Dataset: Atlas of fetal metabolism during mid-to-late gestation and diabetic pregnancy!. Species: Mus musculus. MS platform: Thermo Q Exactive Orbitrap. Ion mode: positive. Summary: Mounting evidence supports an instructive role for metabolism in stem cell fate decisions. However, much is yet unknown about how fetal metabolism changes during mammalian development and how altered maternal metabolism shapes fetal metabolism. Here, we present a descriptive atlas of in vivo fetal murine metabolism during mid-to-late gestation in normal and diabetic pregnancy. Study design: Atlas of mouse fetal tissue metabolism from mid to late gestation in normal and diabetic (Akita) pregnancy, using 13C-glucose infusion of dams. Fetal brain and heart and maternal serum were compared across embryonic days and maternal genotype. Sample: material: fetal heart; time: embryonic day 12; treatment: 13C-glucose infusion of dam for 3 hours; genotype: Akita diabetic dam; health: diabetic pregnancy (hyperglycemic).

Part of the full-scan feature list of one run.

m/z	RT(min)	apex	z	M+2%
212.1294	0.18	5.3e4	-	-
294.1323	0.35	4.3e3	-	-
212.1786	0.41	2.7e4	-	-
468.3874	0.41	4.4e3	-	-
224.0907	0.46	4.7e3	-	-
222.1117	0.46	4.2e3	-	-
551.1268	0.52	5.7e3	-	-
366.2091	0.52	5.2e3	-	-
268.1533	0.52	4.4e3	-	-
177.0854	0.52	4.0e3	-	-
212.1361	0.57	1.7e4	-	-
218.1099	0.57	4.7e3	-	-
234.0887	0.63	9.5e3	-	-
104.0743	0.63	5.0e3	-	-
316.0676	0.63	5.0e3	-	-
171.1199	0.69	8.2e3	-	-
281.2657	0.69	5.1e3	-	-
196.0162	0.74	1.3e4	-	-
240.1349	0.74	4.4e3	-	-
212.0616	0.80	4.6e4	-	-
424.3615	0.80	4.4e3	-	-
143.0699	0.80	4.3e3	-	-
225.1953	0.80	4.0e3	-	-
212.1148	0.86	1.8e4	-	-
113.0709	0.86	6.2e3	-	-
198.1850	0.86	5.4e3	-	-
126.0523	0.86	4.6e3	-	-
226.1584	0.86	4.1e3	-	-
154.9898	0.91	2.9e4	-	-
212.1170	0.91	1.4e4	-	-
315.1490	0.91	5.7e3	-	-
230.1169	0.91	5.0e3	-	-
110.0601	0.91	4.5e3	-	-
150.0909	0.91	4.2e3	-	-
212.1753	0.97	3.5e4	-	-
186.9520	0.97	6.0e3	-	-
202.9209	0.97	5.5e3	-	-
456.0189	0.97	5.3e3	-	-
179.1061	0.97	5.0e3	-	-
461.1376	1.02	1.5e4	-	-
149.0594	1.02	5.2e3	-	-
171.1045	1.08	7.0e3	-	-
164.0913	1.08	5.4e3	-	-
317.1529	1.14	6.5e3	-	-
341.0352	1.14	4.1e3	-	-
212.1256	1.19	4.1e4	-	-
656.2497	1.19	5.2e3	-	-
318.1899	1.86	2.3e5	-	-
214.1427	1.95	1.6e5	-	-
229.1540	2.00	2.0e5	-	-
72.0441	2.09	1.5e5	-	-
125.0707	2.09	1.1e5	-	-
192.1979	2.15	2.2e5	-	-
172.0964	2.15	1.6e5	-	-
460.2811	2.15	1.4e5	-	-
189.1310	2.15	1.4e5	-	-
173.1167	2.15	1.2e5	-	-
304.2108	2.15	1.0e5	-	-
197.0930	2.20	2.0e5	-	-
162.1121	2.20	1.5e5	-	-
144.1016	2.20	1.3e5	-	-
348.3095	2.20	9.5e4	-	-
382.2997	2.20	8.9e4	-	-
125.0958	2.20	8.5e4	-	-
100.0759	2.25	1.1e5	-	-
283.2303	2.30	1.4e5	-	-
353.2653	2.30	8.7e4	-	-
377.3445	2.30	7.6e4	-	-
152.0702	2.30	7.3e4	-	-
190.0494	2.35	7.1e4	-	-
175.0861	2.35	5.2e4	-	-
86.0604	2.40	6.7e4	-	-
261.1885	2.40	5.1e4	-	-
223.1169	2.45	2.2e5	-	-
296.0978	2.45	1.3e5	-	-
132.1017	2.45	1.2e5	-	-
161.0917	2.45	1.0e5	-	-
240.1431	2.50	1.5e5	-	-
120.0655	2.50	9.9e4	-	-
159.1124	2.50	8.7e4	-	-
332.3302	2.50	5.0e4	-	-
224.1487	2.50	4.6e4	-	-
204.0685	2.56	9.4e4	-	-
112.0758	2.56	8.2e4	-	-
404.3259	2.56	8.2e4	-	-
142.0860	2.56	8.2e4	-	-
154.0495	2.56	4.8e4	-	-
282.3087	2.60	1.2e5	-	-
136.0212	2.60	6.9e4	-	-
210.1332	2.60	6.7e4	-	-
124.0967	2.60	3.5e4	-	-
193.1070	2.60	3.0e4	-	-
97.0399	2.65	1.4e5	-	-
146.0719	2.65	1.1e5	-	-
304.2474	2.65	4.6e4	-	-
250.0927	2.71	2.0e5	1	-
192.0684	2.71	1.3e5	-	-
138.0546	2.71	1.1e5	-	-
176.1276	2.71	7.8e4	-	-
217.1065	2.71	6.5e4	-	-
149.0805	2.71	4.1e4	-	-
155.0811	2.71	4.1e4	-	-
331.2831	2.71	2.6e4	-	-
146.9799	2.76	1.2e5	-	-
234.1330	2.76	1.2e5	-	-
189.1230	2.76	8.9e4	-	-
166.1070	2.76	8.7e4	-	-
210.0791	2.76	8.5e4	-	-
170.0920	2.76	7.8e4	-	-
146.0267	2.76	7.4e4	-	-
282.3036	2.76	6.0e4	-	-
148.0964	2.76	5.8e4	-	-
261.1201	2.76	5.3e4	-	-
142.0608	2.76	3.7e4	-	-
197.0568	2.76	3.4e4	-	-
191.1103	2.76	3.0e4	-	-
191.1274	2.76	2.6e4	-	-
476.1658	2.76	2.4e4	-	-
188.0914	2.81	6.9e4	-	-
252.1084	2.81	6.4e4	-	-
219.1334	2.81	6.4e4	-	-
139.0499	2.81	5.9e4	-	-
212.0835	2.81	5.8e4	-	-
269.1600	2.81	3.7e4	-	-
189.1130	2.81	3.6e4	-	-
434.1941	2.81	3.6e4	-	-
149.1169	2.81	2.5e4	-	-
124.0392	2.86	1.9e5	-	-
380.0858	2.86	9.0e4	-	-
262.0233	2.86	8.4e4	-	-
304.2988	2.86	7.9e4	-	-
176.0913	2.86	7.1e4	-	-
212.0735	2.86	3.0e4	-	-
216.0658	2.86	2.9e4	-	-
212.1157	2.86	2.7e4	-	-
434.3338	2.86	2.7e4	-	-
245.0584	2.86	2.6e4	-	-
128.9533	2.86	2.2e4	-	-
232.1917	2.86	2.1e4	-	-
174.1121	2.91	1.8e5	-	-
162.1485	2.91	1.7e5	-	-
170.0808	2.91	1.5e5	-	-
158.0808	2.91	6.8e4	-	-
219.0179	2.91	5.9e4	-	-
118.1226	2.91	5.5e4	-	-
256.0582	2.91	4.3e4	-	-
232.1176	2.91	4.2e4	-	-
203.1021	2.91	3.6e4	-	-
85.0651	2.91	2.2e4	-	-
140.0339	2.96	2.1e5	-	-
240.1012	2.96	1.3e5	1	-
168.0652	2.96	1.1e5	-	-
286.1024	2.96	5.3e4	-	-
212.1045	2.96	5.2e4	-	-
378.0701	2.96	4.9e4	-	-
212.0129	2.96	3.6e4	-	-
122.0236	2.96	3.4e4	-	-
260.1597	2.96	3.3e4	-	-
163.0498	2.96	3.1e4	-	-
401.2462	2.96	2.4e4	-	-
240.9997	2.96	1.6e4	-	-
168.1015	3.01	1.3e5	-	-
462.1498	3.01	3.0e4	-	-
236.0910	3.01	2.2e4	-	-
332.1845	3.01	2.0e4	-	-
150.0546	3.01	1.7e4	-	-
309.3252	3.07	1.7e5	1	-
148.1328	3.07	1.4e5	-	-
116.0706	3.07	8.6e4	-	-
283.1028	3.07	6.1e4	-	-
213.1592	3.07	2.1e4	-	-
276.1797	3.12	1.0e5	-	-
220.2041	3.12	4.7e4	-	-
264.0810	3.12	3.6e4	-	-
212.1766	3.12	3.3e4	-	-
165.0858	3.12	3.3e4	-	-
261.0279	3.12	3.0e4	-	-
454.1898	3.12	2.9e4	-	-
206.0805	3.12	2.8e4	-	-
203.0911	3.12	2.6e4	-	-
130.0497	3.12	2.6e4	-	-
243.0831	3.12	2.5e4	-	-
221.0148	3.12	2.3e4	-	-
113.0598	3.12	2.1e4	-	-
254.1014	3.12	1.9e4	-	-
209.0805	3.12	1.9e4	-	-
134.0809	3.18	1.1e5	-	-
258.0730	3.18	1.0e5	-	-
184.0964	3.18	1.0e5	-	-
151.0611	3.18	3.7e4	-	-
220.1318	3.18	3.5e4	-	-
312.1292	3.18	2.5e4	-	-
220.1350	3.18	2.3e4	-	-
231.1426	3.18	2.1e4	-	-
164.0665	3.18	2.0e4	-	-
238.0927	3.23	8.9e4	-	-
220.0802	3.23	7.6e4	-	-
201.0945	3.23	5.2e4	-	-
220.0946	3.23	2.8e4	-	-
238.1277	3.23	2.5e4	-	-
98.0233	3.23	2.0e4	-	-
248.1121	3.23	1.6e4	-	-
154.0859	3.23	1.4e4	-	-
150.1121	3.28	1.3e5	-	-
220.1536	3.28	7.7e4	-	-
221.1151	3.28	5.2e4	-	-
113.0346	3.28	3.4e4	-	-
212.1085	3.28	2.0e4	-	-
227.1019	3.28	1.5e4	-	-
281.2942	3.34	1.7e5	-	-
134.0268	3.34	1.3e5	-	-
461.2089	3.34	1.1e5	-	-
271.1131	3.34	7.9e4	-	-
268.1521	3.34	2.4e4	-	-
156.9981	3.34	2.2e4	-	-
446.1938	3.34	2.2e4	-	-
224.1274	3.34	1.9e4	-	-
405.1978	3.34	1.6e4	-	-
453.1862	3.39	1.6e5	-	-
220.1130	3.39	1.4e5	-	-
220.1061	3.39	8.3e4	-	-
220.0279	3.39	3.2e4	-	-
220.1615	3.39	3.1e4	-	-
74.0605	3.39	2.3e4	-	-
220.1382	3.39	2.0e4	-	-
236.1121	3.39	1.9e4	-	-
245.1175	3.39	1.6e4	-	-
323.1801	3.44	1.6e5	-	-
246.1136	3.44	6.3e4	-	-
269.1001	3.44	6.3e4	-	-
145.0685	3.44	5.8e4	-	-
273.1198	3.44	5.6e4	-	-
217.0816	3.44	3.2e4	-	-
268.1181	3.44	2.6e4	-	-
324.0904	3.44	2.4e4	-	-
175.1073	3.44	2.4e4	-	-
322.1024	3.44	2.2e4	-	-
486.1864	3.44	2.2e4	-	-
252.0478	3.44	2.1e4	-	-
143.0700	3.44	2.0e4	-	-
167.0448	3.44	1.6e4	-	-
270.2782	3.44	1.6e4	-	-
233.1126	3.44	1.5e4	-	-
257.1122	3.44	1.4e4	-	-
179.0910	3.44	1.3e4	-	-
479.1904	3.50	2.1e5	1	-
464.2047	3.50	9.3e4	1	-
220.1284	3.50	7.2e4	-	-
390.2221	3.50	2.6e4	-	-
182.0557	3.50	2.5e4	-	-
372.0765	3.50	2.1e4	-	-
110.0714	3.50	1.7e4	-	-
227.2112	3.50	1.3e4	-	-
258.1077	3.55	1.3e5	1	-
147.0753	3.55	7.5e4	-	-
220.1444	3.55	5.7e4	-	-
90.0554	3.55	4.5e4	-	-
127.0154	3.55	3.3e4	-	-
242.1119	3.55	3.3e4	-	-
178.0529	3.55	2.9e4	-	-
196.0633	3.55	2.5e4	-	-
164.0825	3.55	2.5e4	-	-
135.0753	3.55	2.0e4	-	-
182.0478	3.55	1.7e4	-	-
277.1831	3.55	1.6e4	-	-
279.1007	3.55	1.5e4	-	-
163.0790	3.60	4.9e4	-	-
255.1440	3.60	3.2e4	-	-
171.0759	3.60	2.6e4	-	-
324.1836	3.60	2.3e4	-	-
268.1153	3.60	2.2e4	-	-
234.9816	3.60	2.2e4	-	-
276.1257	3.60	2.1e4	-	-
446.0687	3.60	2.0e4	-	-
259.1282	3.60	1.8e4	-	-
245.1124	3.60	1.6e4	-	-
245.0947	3.60	1.6e4	-	-
195.0964	3.60	1.5e4	-	-
256.1476	3.60	1.4e4	-	-
300.1290	3.60	1.3e4	-	-
262.1430	3.60	1.3e4	-	-
226.1064	3.60	1.3e4	-	-
114.0550	3.66	1.6e5	-	-
137.0586	3.66	1.2e5	-	-
355.1712	3.66	7.6e4	-	-
136.0561	3.66	5.7e4	-	-
136.0785	3.66	5.4e4	-	-
192.0861	3.66	4.5e4	-	-
182.1019	3.66	2.9e4	-	-
417.3322	3.66	2.9e4	-	-
272.1167	3.66	2.8e4	-	-
195.0647	3.66	2.6e4	-	-
186.0756	3.66	2.5e4	-	-
246.1441	3.66	2.4e4	-	-
328.1379	3.66	2.3e4	-	-
282.0728	3.66	2.2e4	-	-
136.0685	3.66	2.2e4	-	-
177.0542	3.66	2.2e4	-	-
234.1499	3.66	1.6e4	-	-
434.3331	3.66	1.4e4	-	-
111.0554	3.71	2.2e5	1	-
219.1414	3.71	1.9e5	-	-
300.1197	3.71	1.4e5	-	-
200.1641	3.71	9.6e4	-	-
128.0705	3.71	8.4e4	-	-
213.0517	3.71	6.3e4	-	-
125.0708	3.71	6.0e4	-	-
248.1690	3.71	4.6e4	-	-
296.0884	3.71	3.7e4	-	-
462.1889	3.71	3.5e4	-	-
218.1019	3.71	3.4e4	-	-
212.1098	3.71	2.5e4	-	-
365.2057	3.71	2.3e4	-	-
168.0321	3.71	2.2e4	-	-
253.0925	3.71	2.1e4	-	-
180.0862	3.71	1.7e4	-	-
246.0967	3.71	1.5e4	-	-
209.1029	3.71	1.4e4	-	-
238.1796	3.71	1.3e4	-	-
235.1686	3.71	1.3e4	-	-
165.0753	3.71	1.3e4	-	-
347.1483	3.76	6.6e4	-	-
210.1333	3.76	4.4e4	-	-
136.0572	3.76	4.1e4	-	-
228.1701	3.76	3.8e4	-	-
185.0568	3.76	3.2e4	-	-
136.0481	3.76	2.7e4	-	-
250.1278	3.76	2.5e4	-	-
136.0826	3.76	1.8e4	-	-
178.1071	3.76	1.4e4	-	-
300.2887	3.76	1.2e4	-	-
136.0437	3.81	5.1e4	-	-
293.2578	3.81	2.9e4	-	-
198.0428	3.81	1.9e4	-	-
136.0546	3.81	1.7e4	-	-
166.1419	3.87	7.5e4	-	-
115.0866	3.87	5.1e4	-	-
236.0946	3.87	4.7e4	-	-
136.1039	3.87	3.2e4	-	-
228.2680	3.87	2.8e4	-	-
193.1332	3.87	2.7e4	-	-
115.0632	3.87	2.5e4	-	-
126.0660	3.87	2.2e4	-	-
152.0564	3.87	1.5e4	-	-
294.1537	3.92	9.0e4	-	-
237.0862	3.92	6.8e4	-	-
212.0861	3.92	6.0e4	-	-
385.1955	3.92	5.5e4	-	-
325.1529	3.92	4.7e4	-	-
212.0125	3.92	4.5e4	-	-
166.0770	3.92	4.4e4	-	-
295.1571	3.92	3.1e4	-	-
141.0655	3.92	2.7e4	-	-
202.0139	3.92	2.6e4	-	-
254.1227	3.92	2.6e4	-	-
380.1900	3.92	2.4e4	-	-
182.0808	3.92	2.3e4	-	-
421.1363	3.92	2.2e4	-	-
182.0279	3.92	1.9e4	-	-
253.2631	3.92	1.9e4	-	-
276.1433	3.92	1.9e4	-	-
114.0340	3.92	1.9e4	-	-
117.0658	3.92	1.7e4	-	-
173.0917	3.92	1.6e4	-	-
228.2315	3.97	1.0e5	1	-
242.1571	3.97	9.6e4	-	-
210.0497	3.97	8.2e4	-	-
404.2167	3.97	6.5e4	1	-
149.0594	3.97	5.8e4	-	-
447.3572	3.97	5.2e4	-	-
103.0544	3.97	4.9e4	-	-
188.0676	3.97	4.8e4	-	-
199.1561	3.97	4.1e4	-	-
300.1736	3.97	3.7e4	-	-
118.0651	3.97	3.6e4	-	-
131.0490	3.97	3.4e4	-	-
129.0657	3.97	2.7e4	-	-
212.1362	3.97	2.5e4	-	-
526.2165	3.97	2.5e4	-	-
207.1125	3.97	2.4e4	-	-
181.0523	3.97	2.3e4	-	-
152.0373	3.97	2.2e4	-	-
144.0804	3.97	2.2e4	-	-
353.1441	3.97	2.2e4	-	-
345.1101	3.97	2.2e4	-	-
296.1604	3.97	2.2e4	-	-
336.1915	3.97	2.1e4	-	-
189.0865	3.97	2.1e4	-	-
178.0351	3.97	1.6e4	-	-
290.1335	3.97	1.5e4	-	-
279.1329	3.97	1.5e4	-	-
114.0550	4.02	2.3e5	1	-
166.0724	4.02	2.1e5	1	-
332.1691	4.02	1.6e5	1	-
226.0815	4.02	1.5e5	1	-
166.0619	4.02	1.4e5	-	-
166.0785	4.02	1.4e5	-	-
148.1329	4.02	1.0e5	-	-
166.1070	4.02	8.3e4	-	-
212.0601	4.02	7.6e4	-	-
